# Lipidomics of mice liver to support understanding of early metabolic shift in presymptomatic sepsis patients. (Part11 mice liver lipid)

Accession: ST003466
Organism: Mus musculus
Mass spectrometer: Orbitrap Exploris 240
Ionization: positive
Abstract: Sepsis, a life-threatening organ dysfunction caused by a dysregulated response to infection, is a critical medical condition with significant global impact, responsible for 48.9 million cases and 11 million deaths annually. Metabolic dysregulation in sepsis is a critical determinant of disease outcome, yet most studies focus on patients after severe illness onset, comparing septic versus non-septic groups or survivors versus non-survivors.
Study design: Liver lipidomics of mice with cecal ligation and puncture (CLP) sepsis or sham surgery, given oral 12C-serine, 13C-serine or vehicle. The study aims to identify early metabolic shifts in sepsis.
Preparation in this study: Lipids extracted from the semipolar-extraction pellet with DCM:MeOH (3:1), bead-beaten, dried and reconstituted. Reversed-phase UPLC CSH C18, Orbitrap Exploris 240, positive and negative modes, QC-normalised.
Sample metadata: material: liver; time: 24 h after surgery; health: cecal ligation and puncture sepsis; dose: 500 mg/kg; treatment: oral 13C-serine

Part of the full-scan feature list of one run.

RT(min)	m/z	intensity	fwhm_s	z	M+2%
3.14	607.457	1.7e5	5	1	-
3.14	376.342	1.6e5	3	-	-
3.14	725.611	1.6e5	3	-	-
3.14	806.557	1.6e5	3	-	-
3.14	790.558	1.6e5	4	-	-
3.14	629.439	1.4e5	5	-	-
3.14	461.241	1.3e5	3	-	-
3.14	840.571	1.3e5	5	-	-
3.14	460.258	1.2e5	5	-	-
3.14	663.196	1.1e5	5	-	-
3.15	746.595	1.3e6	5	-	-
3.15	769.672	4.4e5	5	-	-
3.15	427.291	4.3e5	5	1	-
3.15	768.652	3.7e5	3	-	-
3.15	875.520	3.7e5	3	1	19
3.15	762.569	3.3e5	5	-	-
3.15	786.601	3.3e5	3	-	-
3.15	780.516	3.0e5	5	1	-
3.15	770.535	2.8e5	3	1	-
3.15	785.547	2.3e5	4	1	-
3.15	465.250	2.2e5	5	-	-
3.15	338.342	2.2e5	7	-	-
3.15	760.647	1.8e5	3	-	-
3.15	518.369	1.6e5	5	1	-
3.15	640.477	1.5e5	5	-	-
3.15	788.544	1.5e5	4	-	-
3.15	503.224	1.4e5	6	-	-
3.15	627.423	1.3e5	5	-	-
3.15	645.433	1.3e5	6	-	-
3.15	630.443	1.3e5	5	-	-
3.15	805.570	1.2e5	3	-	-
3.15	543.193	1.2e5	4	-	-
3.15	1020.696	1.2e5	5	1	-
3.16	847.512	3.0e5	5	1	53
3.16	236.168	2.9e5	6	-	-
3.16	501.226	2.8e5	6	-	-
3.16	871.544	2.2e5	5	1	-
3.16	804.490	2.1e5	19	-	-
3.16	528.411	1.7e5	44	-	-
3.16	643.419	1.6e5	5	-	-
3.16	533.237	1.6e5	5	-	-
3.16	408.323	1.5e5	3	-	-
3.16	710.394	1.5e5	7	1	-
3.16	203.081	1.4e5	4	-	-
3.16	638.464	1.4e5	5	-	-
3.17	784.684	5.8e5	5	-	-
3.17	797.702	4.3e5	5	-	-
3.17	572.437	1.6e5	24	-	-
3.17	512.416	1.6e5	46	-	-
3.18	480.405	6.0e5	3	1	-
3.18	424.342	4.0e5	4	1	-
3.18	452.373	3.5e5	3	1	-
3.18	495.230	1.6e5	7	1	-
3.18	336.326	1.3e5	4	-	-
3.18	466.390	1.2e5	3	-	-
3.18	497.267	1.2e5	6	-	-
3.19	614.143	6.4e5	5	1	46
3.20	716.401	1.6e5	5	1	-
3.20	772.464	1.5e5	5	1	-
3.22	550.236	4.9e5	3	1	31
3.22	429.089	3.0e5	4	-	-
3.22	430.089	1.4e5	3	-	-
3.22	505.178	1.2e5	4	1	-
3.25	413.266	2.0e5	4	1	-
3.25	391.285	1.8e5	4	1	-
3.25	464.374	1.3e5	5	-	-
3.26	554.176	1.0e6	4	1	30
3.26	519.139	5.9e5	4	1	29
3.26	582.207	5.0e5	4	1	33
3.26	559.132	3.0e5	4	-	-
3.26	575.105	2.3e5	4	-	-
3.26	214.918	2.3e5	32	-	-
3.26	596.223	2.2e5	5	1	28
3.26	560.132	1.8e5	3	1	-
3.26	447.099	1.7e5	4	1	27
3.26	576.106	1.4e5	3	-	-
3.27	524.130	1.6e5	4	1	31
3.27	778.211	1.2e5	5	1	-
3.28	656.226	2.2e5	3	-	-
3.28	503.108	1.9e5	4	1	27
3.28	568.192	1.8e5	3	1	34
3.28	521.117	1.6e5	3	1	30
3.30	360.363	4.0e5	64	-	-
3.31	388.342	1.6e5	3	-	-
3.32	444.405	1.3e6	4	1	6
3.32	259.190	9.2e5	3	1	-
3.32	430.389	7.9e5	4	1	-
3.32	409.272	7.1e5	3	1	-
3.32	241.180	2.1e5	3	-	-
3.32	424.363	1.6e5	44	-	-
3.39	452.446	1.9e5	4	1	-
3.41	340.285	1.5e5	4	2	-
3.42	371.101	1.1e6	4	1	17
3.42	478.178	9.8e5	4	1	24
3.42	297.082	2.2e5	5	1	-
3.42	355.070	1.4e5	4	1	-
3.43	656.226	2.4e5	3	1	-
3.43	593.158	1.4e5	4	-	-
3.43	431.068	1.3e5	4	1	-
3.45	538.145	3.2e5	4	1	38
3.45	521.118	1.4e5	4	1	-
3.46	630.173	1.4e5	3	-	-
3.47	490.426	1.3e5	7	1	-
3.48	616.413	1.4e5	3	1	-
3.51	512.467	1.3e5	4	1	-
3.55	368.425	5.7e5	5	1	-
3.55	546.407	4.8e5	4	1	-
3.55	473.318	3.3e5	3	1	-
3.55	518.374	1.6e5	4	1	-
3.56	566.176	4.3e5	4	1	29
3.56	584.451	1.4e5	3	1	-
3.57	299.062	1.8e5	5	-	-
3.57	555.362	1.5e5	7	1	-
3.57	682.180	1.1e5	31	-	-
3.60	645.434	2.5e5	5	1	-
3.60	355.070	1.3e5	4	1	-
3.61	478.178	1.6e5	4	1	22
3.62	362.298	8.6e5	5	2	-
3.63	484.436	1.8e5	4	1	-
3.65	562.402	2.2e5	3	1	-
3.65	822.563	1.5e5	6	1	19
3.65	510.452	1.4e5	5	1	-
3.66	489.313	1.2e5	3	1	-
3.67	838.559	7.0e5	9	1	17
3.68	459.302	9.9e5	4	1	-
3.68	476.329	9.6e5	4	1	-
3.68	504.360	9.3e5	4	1	-
3.68	518.376	5.1e5	4	1	-
3.68	481.284	2.6e5	3	-	-
3.68	407.316	2.4e5	3	-	-
3.68	497.258	1.6e5	3	-	-
3.68	560.423	1.2e5	3	-	-
3.69	220.935	1.4e5	31	-	-
3.69	480.406	1.3e5	3	-	-
3.71	300.145	3.8e5	237	-	-
3.72	526.432	4.4e5	6	-	-
3.73	688.187	1.2e6	3	-	-
3.73	299.062	1.1e6	3	-	-
3.73	716.229	8.7e5	4	1	-
3.73	297.082	7.5e5	5	-	-
3.73	463.131	7.4e5	3	-	-
3.73	746.222	6.3e5	5	-	-
3.73	774.563	5.4e5	5	-	-
3.73	759.569	4.6e5	7	-	-
3.73	701.527	3.7e5	6	-	-
3.74	355.070	1.3e6	3	-	-
3.74	315.093	1.3e6	4	-	-
3.74	729.225	1.1e6	5	-	-
3.74	447.118	1.1e6	5	-	-
3.74	429.089	6.9e5	4	-	-
3.74	227.449	5.8e5	5	-	-
3.74	282.905	4.8e5	126	-	-
3.74	743.240	4.5e5	5	-	-
3.74	464.131	4.1e5	7	-	-
3.75	628.195	1.1e6	5	-	-
3.75	288.922	4.0e5	152	-	-
3.77	656.226	7.6e5	5	-	-
3.77	645.434	3.5e5	6	-	-
3.77	482.405	2.6e5	6	-	-
3.78	640.478	3.3e5	7	-	-
3.79	388.394	1.1e6	105	1	-
3.79	816.573	2.2e5	9	-	-
3.79	670.242	1.9e5	4	-	-
3.79	643.484	1.4e5	3	-	-
3.80	239.149	1.3e5	55	-	-
3.80	543.340	1.2e5	3	-	-
3.81	696.541	2.7e5	6	1	-
3.82	499.334	2.4e5	5	1	-
3.82	796.512	1.7e5	5	1	-
3.82	544.391	1.5e5	5	-	-
3.82	656.471	1.2e5	7	-	-
3.83	572.421	4.4e5	5	1	-
3.83	354.409	2.9e5	5	1	-
3.84	814.559	3.5e5	5	1	-
3.89	774.564	2.6e5	5	1	20
3.91	340.394	6.5e5	5	1	-
3.91	675.677	2.3e5	3	1	-
3.91	376.298	1.2e5	4	1	-
3.92	360.324	2.9e5	4	1	-
3.92	624.519	2.3e5	4	1	-
3.92	860.544	2.3e5	4	1	24
3.92	694.525	1.5e5	11	-	-
3.92	596.488	1.1e5	3	1	-
3.94	688.161	5.5e5	5	1	50
3.94	638.463	1.9e5	7	1	-
3.94	666.495	1.4e5	9	-	-
4.00	350.254	1.2e5	55	-	-
4.01	236.168	1.2e5	55	-	-
4.02	371.240	1.7e5	11	1	-
4.03	586.439	2.9e5	5	1	-
4.03	513.349	2.0e5	5	1	-
4.03	732.222	1.9e5	3	-	-
4.03	733.223	1.5e5	4	1	40
4.03	682.487	1.4e5	5	1	-
4.04	841.499	1.5e5	5	1	-
4.04	710.521	1.4e5	5	1	-
4.04	654.458	1.4e5	5	1	-
4.04	819.517	1.4e5	5	1	-
4.05	836.544	7.7e5	5	1	-
4.05	398.399	1.5e5	5	1	-
